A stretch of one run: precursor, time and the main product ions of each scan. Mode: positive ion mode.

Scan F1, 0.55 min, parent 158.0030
- Very strong: 125.0024
- Strong: 97.0076, 106.9919
- Medium: 78.9972
- Weak: 148.0184, 158.0027

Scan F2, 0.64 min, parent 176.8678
- Very strong: 80.9481
- Strong: 82.9451
- Medium: 76.9283, 136.0011, 154.0116
- Weak: 125.0018, 135.9641, 149.0112

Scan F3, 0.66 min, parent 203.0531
- Very strong: 100.0244, 179.9811, 197.9917, 203.0527
- Strong: 118.0350, 161.9401, 179.9506
- Medium: 80.9481, 82.0139, 82.9450, 102.9029, 120.8784
- Weak: 86.0601, 116.0705, 139.0367, 147.9921, 156.9967, 158.0817, 159.0912, 171.0630, 184.9559, 185.0716, 185.1289, 197.9268

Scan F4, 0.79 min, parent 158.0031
- Very strong: 125.0026
- Strong: 97.0077, 106.9920
- Medium: 78.9972, 84.9598
- Weak: 102.9703, 148.0184, 158.0030

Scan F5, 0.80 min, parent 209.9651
- Very strong: 130.0080, 148.0185
- Strong: 97.0077
- Medium: 78.9973, 120.0237, 172.9427, 190.9532
- Weak: 154.9323, 164.0707, 192.0651, 195.9585

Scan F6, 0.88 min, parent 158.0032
- Very strong: 125.0026
- Strong: 97.0077, 106.9920
- Medium: 78.9973
- Weak: 98.0601, 148.0185

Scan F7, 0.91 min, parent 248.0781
- Very strong: 248.0761
- Strong: 220.0831
- Medium: 118.0863, 176.0932, 202.0706, 204.0879
- Weak: 83.0493, 95.0485, 98.0601, 111.0433, 126.0551, 136.0617, 140.0700, 144.0657, 152.0697, 159.0837, 162.0775, 170.0799, 174.0776, 176.0578, 187.9804, 188.0903, 202.0861, 202.1220, 203.1169, 212.0903, 230.0638, 230.1000

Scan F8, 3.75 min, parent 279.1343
- Very strong: 279.1378
- Strong: 188.1070, 216.1021, 261.1226
- Medium: 96.0445, 124.0758, 145.1013, 150.0914, 159.0807, 163.0867, 173.0959, 175.0873, 178.0860, 187.1086, 188.0708, 190.0863, 214.1335, 215.1050, 216.0677, 218.0817, 233.1279, 234.1124, 247.1077, 247.1438, 249.1365, 261.0866, 261.1594, 262.1073

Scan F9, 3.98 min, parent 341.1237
- Very strong: 231.1020, 247.0283, 259.0965, 275.0235, 277.1074, 295.1180, 305.1024, 323.1100
- Strong: 145.1014, 147.0806, 161.0961, 173.0962, 177.0909, 187.1118, 189.0907, 203.1067, 213.0914, 215.1069, 217.0858, 235.0956, 249.1109, 259.1326, 305.1387, 306.1367, 323.0279, 323.1542, 324.1090, 324.1466

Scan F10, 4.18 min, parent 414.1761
- Very strong: 333.1334, 361.1281, 379.1390
- Strong: 273.1119, 287.1276, 315.1225, 351.1443, 397.1508
- Medium: 215.1058, 227.1071, 231.1021, 241.1228, 245.1170, 269.1172, 271.1330, 289.1442, 297.1119, 305.1380, 315.1592, 319.1182, 333.0966, 337.1258, 343.1175, 343.1551, 351.1067, 361.1660, 379.1005, 379.1772

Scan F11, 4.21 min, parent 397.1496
- Very strong: 315.1230, 333.1340, 361.1291, 379.1429, 397.1452
- Strong: 109.0649, 173.0961, 175.0752, 203.1068, 215.1065, 227.1073, 229.1233, 231.1019, 241.1228, 245.1174, 255.1021, 259.1334, 269.1175, 271.1330, 273.1126, 287.1285, 297.1121, 301.1078, 315.1594, 343.1177, 351.1458, 362.1252, 380.1314

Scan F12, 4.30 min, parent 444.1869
- Very strong: 363.1444, 391.1386, 409.1519
- Strong: 299.1281, 317.1387, 327.1222, 345.1334, 363.1061, 373.1281, 381.1590, 409.1098, 427.1659
- Medium: 173.0960, 175.0756, 201.0917, 243.1015, 257.1172, 271.0978, 271.1331, 285.1125, 303.1223, 317.1019, 327.1597, 331.1179, 349.1292, 373.1667, 381.1093, 391.1777

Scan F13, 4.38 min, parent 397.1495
- Very strong: 287.1276, 315.1226, 333.1335, 361.1291, 379.1382
- Strong: 109.0650, 199.1112, 203.1069, 215.1071, 227.1072, 231.1015, 241.1227, 245.1171, 255.1017, 259.1322, 269.1174, 271.1332, 273.1119, 297.1118, 301.1071, 305.1386, 315.1593, 319.1191, 343.1176, 351.1454, 361.1686, 362.1242, 380.1333

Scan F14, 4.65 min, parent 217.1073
- Very strong: 111.0441, 155.0703, 173.0810, 217.1088
- Medium: 83.0493, 89.0598, 101.0598, 129.0546, 199.0970
- Weak: 83.0858, 85.0650, 87.0442, 89.0234, 113.0598, 127.0755, 157.1017, 171.1166

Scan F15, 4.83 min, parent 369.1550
- Very strong: 259.1329, 287.1276, 305.1385, 333.1335, 351.1445, 369.1520
- Strong: 89.0599, 109.0650, 145.1014, 157.1010, 173.0967, 189.1252, 199.1120, 201.1273, 203.1063, 217.1223, 227.1072, 231.1020, 231.1384, 241.1227, 243.1381, 245.1174, 263.1273, 291.1228, 315.1227, 323.1495, 334.1349, 352.1439

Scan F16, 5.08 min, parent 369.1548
- Very strong: 259.1329, 287.1278, 305.1383, 333.1328, 351.1444
- Strong: 119.0855, 157.1010, 161.0961, 171.1164, 189.0910, 203.1071, 213.1278, 217.0864, 217.1225, 227.1071, 231.1012, 231.1373, 241.1224, 245.1171, 263.1268, 273.1123, 277.1436, 291.1227, 315.1225, 315.1595, 323.1500, 334.1349, 352.1456

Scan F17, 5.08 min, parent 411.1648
- Very strong: 329.1382, 347.1494, 375.1425, 393.1540, 411.1616
- Strong: 107.0856, 109.0649, 119.0854, 123.0806, 157.1016, 201.0907, 203.1062, 241.1235, 255.1382, 259.1320, 269.1172, 273.1121, 283.1329, 287.1278, 301.1433, 311.1270, 319.1533, 333.1338, 351.1433, 357.1321, 365.1606, 376.1434, 394.1513

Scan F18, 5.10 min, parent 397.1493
- Very strong: 379.1387
- Strong: 273.1135, 287.1278, 315.1225, 315.1595, 333.1331, 351.1439, 361.1278, 361.1657, 379.1781
- Medium: 123.0802, 173.0960, 199.1124, 215.1070, 217.1225, 227.1073, 243.1377, 245.1173, 259.1333, 269.1189, 291.1225, 297.1483, 333.1699, 343.1548, 362.1254, 362.1689, 380.1322, 380.1833

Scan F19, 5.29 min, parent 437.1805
- Very strong: 437.1864
- Strong: 89.0598, 355.1545, 373.1659, 401.1617, 419.1718
- Medium: 83.0493, 109.0647, 119.0855, 123.0807, 135.0807, 157.1015, 177.0915, 183.1165, 211.1119, 229.1214, 257.1159, 267.1376, 283.1325, 285.1483, 295.1326, 299.1273, 309.1482, 313.1437, 345.1332, 383.1485, 391.1809, 420.1689

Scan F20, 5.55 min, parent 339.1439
- Very strong: 339.1416
- Strong: 215.1069, 257.1534, 275.1277, 275.1639, 293.1383, 303.1229, 303.1590, 321.1332, 321.1698
- Medium: 145.1012, 159.0802, 159.1168, 171.1167, 173.0960, 177.0911, 187.1116, 191.1061, 201.1274, 205.1223, 217.1222, 219.1019, 229.1223, 233.1165, 247.1327, 257.1173, 261.1107, 279.1230

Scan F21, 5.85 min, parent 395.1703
- Very strong: 377.1591, 395.1678
- Strong: 271.1328, 285.1485, 299.1274, 313.1435, 317.1381, 331.1540, 341.1380, 349.1652, 359.1487
- Medium: 107.0859, 109.0646, 157.1012, 173.0964, 187.1119, 229.1223, 243.1385, 253.1227, 257.1171, 257.1539, 267.1379, 289.1432, 303.1592, 335.1494, 359.1866, 360.1480, 378.1577

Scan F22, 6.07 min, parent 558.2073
- Very strong: 430.2953, 558.2067
- Strong: 228.1750
- Medium: 160.1121, 186.1277, 200.1432, 212.1433, 214.1590, 215.1675, 226.1591, 412.2864
- Weak: 95.0493, 158.0961, 172.1117, 184.1118, 188.1439, 198.1272, 296.2371, 394.2737

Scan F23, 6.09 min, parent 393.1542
- Very strong: 393.1512
- Strong: 375.1425
- Medium: 109.0649, 119.0857, 145.1015, 159.0807, 171.1168, 173.0960, 213.1283, 229.1232, 241.1222, 255.1391, 269.1179, 269.1527, 283.1328, 283.1690, 287.1640, 297.1488, 301.1431, 311.1275, 311.1641, 329.1381, 329.1749, 347.1490, 347.1860, 357.1322, 357.1706, 375.1810

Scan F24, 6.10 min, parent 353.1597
- Very strong: 353.1573
- Strong: 229.1224, 243.1382, 271.1331, 275.1279, 289.1432, 307.1539, 317.1382, 335.1485
- Medium: 107.0856, 119.0858, 123.0806, 135.0804, 145.1012, 159.1169, 173.0963, 177.0911, 187.1117, 201.1275, 203.1059, 215.1071, 215.1430, 247.1333, 257.1171, 289.1789, 317.1750, 335.1854, 336.1510

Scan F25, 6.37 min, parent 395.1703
- Very strong: 395.1675
- Strong: 285.1485, 313.1435, 331.1544, 349.1642, 359.1489, 377.1558, 378.1578
- Medium: 107.0854, 123.0806, 133.1011, 135.0804, 145.1010, 157.1013, 171.1169, 173.0964, 203.1062, 229.1222, 243.1384, 271.1327, 289.1439, 303.1592, 313.1795, 317.1388, 341.1417, 359.1861, 360.1497, 377.1971

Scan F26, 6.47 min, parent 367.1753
- Very strong: 285.1487, 303.1591, 331.1540, 349.1648, 367.1725
- Strong: 107.0856, 109.0649, 119.0856, 123.0804, 133.1012, 145.1010, 159.1172, 161.0965, 171.1170, 173.0962, 187.1116, 201.1275, 229.1223, 239.1430, 243.1379, 257.1536, 261.1490, 271.1331, 289.1437, 313.1436, 321.1701, 332.1563, 350.1660

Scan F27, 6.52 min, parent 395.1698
- Very strong: 395.1674
- Strong: 331.1537, 359.1477, 377.1555
- Medium: 93.0700, 107.0855, 119.0854, 121.1010, 133.1008, 149.0963, 161.0965, 171.1170, 173.0961, 229.1230, 243.1386, 257.1531, 271.1357, 271.1660, 285.1491, 303.1591, 313.1428, 313.1800, 317.1386, 349.1649, 359.1868, 360.1493, 377.2043, 378.1544

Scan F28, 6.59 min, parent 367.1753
- Very strong: 367.1729
- Strong: 285.1487, 303.1591, 331.1538, 349.1647, 350.1668
- Medium: 107.0857, 109.0649, 119.0855, 123.0803, 133.1011, 157.1008, 159.1169, 161.0960, 173.0963, 203.1065, 229.1234, 243.1381, 257.1537, 259.1692, 261.1482, 271.1328, 289.1432, 307.1542, 313.1431, 321.1703, 331.1906, 332.1566

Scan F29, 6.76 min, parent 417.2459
- Very strong: 417.2436
- Weak: 83.0491, 95.0488, 95.0853, 97.0645, 105.0694, 107.0853, 109.0646, 119.0852, 121.1009, 133.1004, 145.1009, 151.0750, 155.0709, 157.1009, 189.1269, 195.1152, 211.1110, 215.1065, 227.1057, 293.1530, 353.1743, 355.1880, 371.1852, 381.1670, 381.2061, 399.1385, 399.1787

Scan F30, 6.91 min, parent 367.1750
- Very strong: 367.1715
- Strong: 95.0855, 171.1165, 173.0965, 243.1383, 257.1533, 285.1483, 289.1438, 303.1591, 321.1690, 331.1538, 332.1568, 349.1640, 350.1655
- Medium: 107.0857, 109.0648, 119.0857, 121.1014, 123.0803, 135.0803, 145.1013, 157.1016, 163.0755, 187.1109, 275.1645, 295.0609, 331.1910, 349.2182

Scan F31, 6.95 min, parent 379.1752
- Very strong: 379.1728
- Strong: 315.1588, 361.1645
- Medium: 107.0855, 119.0856, 145.1013, 157.1012, 161.0959, 171.1168, 213.1275, 227.1423, 255.1377, 269.1537, 271.1697, 273.1480, 283.1325, 287.1644, 297.1489, 301.1438, 315.1953, 317.1748, 319.1538, 333.1694, 343.1541, 343.1905, 344.1567, 361.2021, 362.1633

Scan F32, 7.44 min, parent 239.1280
- Very strong: 83.0857, 105.0336, 107.0856, 109.1013, 111.0804, 123.0804, 133.1012, 163.0754, 179.1068, 239.1308
- Strong: 89.0598, 93.0700, 95.0494, 95.0855, 119.0854, 121.1012, 125.0961, 137.0962, 139.0755, 151.1118, 153.0913, 161.0962, 165.0912, 181.0856, 193.1224, 197.1172, 221.1168, 221.1527

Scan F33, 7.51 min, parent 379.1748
- Very strong: 379.1722
- Strong: 315.1585, 361.1620
- Medium: 93.0700, 95.0856, 107.0859, 119.0854, 121.1013, 123.0804, 133.1009, 149.0963, 157.1014, 159.1165, 259.1328, 269.1543, 273.1485, 287.1635, 297.1483, 297.1848, 301.1429, 315.1955, 319.1529, 333.1699, 343.1559, 343.1870, 344.1573, 361.2013, 362.1649

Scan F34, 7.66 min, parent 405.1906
- Very strong: 405.1882
- Medium: 93.0700, 107.0856, 121.1012, 123.0802, 133.1010, 145.1013, 149.0958, 157.1013, 159.0806, 159.1170, 161.0961, 171.1171, 173.0958, 177.0909, 197.1323, 207.1010, 220.1093, 295.1683, 299.1648, 327.1584, 341.1742, 341.2116, 359.1855, 369.1697, 369.2070, 387.1768, 387.2177

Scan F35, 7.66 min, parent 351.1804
- Very strong: 333.1698, 351.1781
- Strong: 287.1638, 293.1360, 305.1745, 315.1589
- Medium: 109.0648, 119.0855, 121.1012, 123.0803, 133.1012, 145.1009, 159.1171, 161.0966, 171.1171, 173.0963, 173.1321, 189.1279, 213.1275, 227.1430, 231.1375, 245.1547, 259.1706, 269.1533, 273.1483, 315.1955, 333.2062, 334.1721

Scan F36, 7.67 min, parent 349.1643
- Very strong: 349.1623
- Strong: 313.1800, 331.1535, 331.1905
- Medium: 95.0857, 107.0855, 109.0649, 119.0855, 121.1013, 123.0805, 133.1015, 145.1010, 157.1014, 171.1169, 173.0959, 197.1330, 211.1487, 225.1274, 229.1232, 243.1376, 257.1542, 267.1376, 271.1336, 285.1483, 285.1846, 303.1591, 303.1953, 313.1430

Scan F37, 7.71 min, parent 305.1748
- Very strong: 287.1642, 305.1728
- Strong: 189.1275, 245.1537, 259.1696
- Medium: 107.0856, 109.0648, 119.0856, 121.1014, 125.0964, 145.1013, 157.1011, 159.1170, 161.0963, 171.1170, 175.1118, 185.0963, 185.1327, 187.1120, 199.1484, 201.1272, 203.1064, 213.1270, 217.1586, 227.1429, 241.1591, 269.1536, 287.1284

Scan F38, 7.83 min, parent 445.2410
- Very strong: 81.0700, 95.0856, 97.0648, 107.0854, 109.0650, 119.0857, 123.0418, 123.0807, 133.1010, 135.0803, 145.1006, 159.1169, 427.2114
- Strong: 83.0496, 93.0700, 105.0702, 121.1007, 125.0595, 137.0580, 173.0957, 175.0751, 179.1062, 185.1329, 213.1275, 245.1544, 383.2232, 401.1917, 409.2014

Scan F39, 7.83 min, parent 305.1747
- Very strong: 305.1730
- Strong: 217.1590, 259.1696, 287.1641
- Medium: 109.0648, 119.0855, 123.0804, 133.1012, 135.0804, 145.1014, 157.1010, 159.1170, 161.0963, 171.1166, 173.1324, 185.1321, 189.1273, 199.1116, 199.1484, 201.1278, 203.1071, 205.1232, 227.1429, 231.1383, 241.1586, 245.1536, 269.1536, 287.1284

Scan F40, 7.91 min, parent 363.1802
- Very strong: 363.1780
- Strong: 345.1694
- Medium: 83.0494, 95.0856, 97.0648, 105.0699, 107.0854, 109.0647, 119.0854, 121.1013, 123.0807, 133.1008, 147.0804, 149.0962, 157.1014, 159.1169, 161.0960, 171.1172, 187.1115, 243.1381, 257.1534, 271.1686, 281.1539, 285.1484, 299.1641, 303.1592, 317.1746, 327.1587

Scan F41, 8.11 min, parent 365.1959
- Very strong: 365.1935
- Strong: 107.0854, 119.0854, 123.0801, 283.1674, 301.1801, 319.1905, 329.1748, 347.1848
- Medium: 81.0701, 95.0493, 95.0856, 105.0701, 109.0648, 109.1012, 121.1014, 133.1014, 135.0804, 145.1012, 157.1015, 159.1171, 217.1223, 259.1707, 273.1850, 287.1638, 330.1790, 347.1490, 348.1885

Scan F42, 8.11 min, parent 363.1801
- Very strong: 363.1778
- Strong: 345.1693
- Medium: 93.0699, 95.0855, 107.0854, 109.0647, 119.0856, 121.1012, 123.0802, 133.1012, 135.0805, 145.1016, 157.1014, 159.1169, 161.0967, 197.1323, 211.1472, 243.1377, 257.1533, 271.1691, 281.1535, 285.1485, 299.1639, 303.1586, 317.1750, 327.1588, 327.1956, 345.2064

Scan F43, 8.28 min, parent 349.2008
- Very strong: 349.1982
- Strong: 285.1847, 313.1799, 331.1905
- Medium: 95.0855, 105.0698, 107.0859, 109.0649, 109.1013, 121.0647, 133.1009, 143.0855, 149.0961, 157.1013, 159.1170, 161.0965, 163.0748, 171.1163, 189.0909, 229.1236, 243.1380, 271.1694, 285.1488, 289.1435, 289.1797, 303.1586, 303.1953, 331.1531

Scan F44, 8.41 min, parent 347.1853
- Very strong: 347.1831
- Strong: 329.1748
- Medium: 81.0700, 93.0701, 95.0854, 97.0649, 105.0701, 107.0856, 109.0649, 119.0856, 121.1011, 123.0803, 149.0963, 157.1011, 159.1165, 171.1172, 173.0958, 175.1117, 183.1174, 189.0909, 213.1274, 223.1482, 241.1591, 269.1537, 283.1696, 287.1641, 301.1794, 311.1638

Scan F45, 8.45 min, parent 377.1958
- Very strong: 377.1927
- Strong: 341.1743, 359.1848
- Medium: 81.0700, 93.0699, 95.0857, 97.0648, 107.0855, 109.0647, 109.1012, 119.0857, 121.1010, 123.0805, 133.1010, 135.0803, 145.1012, 159.1168, 173.0962, 173.1324, 185.1325, 271.1696, 281.1530, 295.1696, 299.1635, 313.1800, 317.1747, 331.1906, 345.1685

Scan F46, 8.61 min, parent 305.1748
- Very strong: 305.1715
- Strong: 109.0648, 245.1535, 259.1697, 269.1529, 287.1641
- Medium: 95.0856, 107.0855, 113.0599, 119.0855, 121.1013, 123.0802, 133.1010, 145.1013, 157.1012, 159.1174, 161.0962, 171.1169, 173.1328, 175.1118, 187.1118, 199.1119, 199.1485, 203.1062, 205.1222, 227.1420, 241.1587, 287.2007

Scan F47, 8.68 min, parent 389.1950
- Very strong: 389.1936
- Medium: 81.0700, 83.0492, 95.0494, 95.0855, 107.0856, 109.0649, 109.1012, 119.0859, 121.1012, 123.0805, 133.1010, 135.0799, 137.0959, 157.1013, 159.1167, 161.0958, 169.1017, 173.0964, 183.1169, 187.1115, 201.1266, 343.1894, 353.1728, 357.1680, 371.1834, 371.2238
- Weak: 343.2271

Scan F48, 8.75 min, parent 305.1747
- Very strong: 305.1714
- Strong: 259.1690, 287.1640
- Medium: 81.0700, 95.0857, 107.0853, 109.0646, 109.1011, 119.0854, 121.1014, 123.0803, 133.1013, 135.0801, 157.1009, 159.1167, 161.0964, 171.1171, 173.1327, 187.1117, 199.1480, 201.1272, 203.1066, 227.1432, 231.1378, 241.1582, 245.1531, 269.1528, 287.2003

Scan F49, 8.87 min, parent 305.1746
- Very strong: 305.1713
- Strong: 245.1535, 259.1693, 287.1640
- Medium: 95.0858, 107.0857, 109.0646, 119.0854, 121.1015, 123.0803, 135.0806, 157.1012, 159.1172, 161.0959, 171.1171, 173.1329, 185.1324, 187.1119, 191.1067, 199.1480, 203.1062, 213.1275, 213.1639, 227.1433, 241.1584, 269.1538, 287.1284, 287.2001

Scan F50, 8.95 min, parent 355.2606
- Very strong: 355.2586
- Medium: 81.0700, 93.0699, 95.0854, 97.0649, 105.0700, 107.0853, 109.0648, 109.0888, 109.1011, 119.0853, 121.1014, 123.0419, 123.0803, 135.0801, 137.0579, 157.1009, 165.0906, 193.0849, 209.0786, 311.2228, 337.1436, 338.2350
- Weak: 151.0756, 163.0751, 171.1174, 179.1047, 337.1784

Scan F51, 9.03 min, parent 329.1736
- Very strong: 329.1721
- Medium: 95.0857, 97.0649, 123.0419, 123.0803, 186.1489, 187.1525, 269.1532, 297.2635, 311.1639
- Weak: 81.0700, 93.0699, 99.0441, 107.0853, 109.0648, 109.1012, 111.0802, 119.0855, 121.1012, 133.1011, 135.0803, 137.0577, 157.1012, 159.1170, 255.1198, 265.1585, 283.1694, 293.1534

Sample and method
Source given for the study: environmental samples
Acquired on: Q Exactive
Extract: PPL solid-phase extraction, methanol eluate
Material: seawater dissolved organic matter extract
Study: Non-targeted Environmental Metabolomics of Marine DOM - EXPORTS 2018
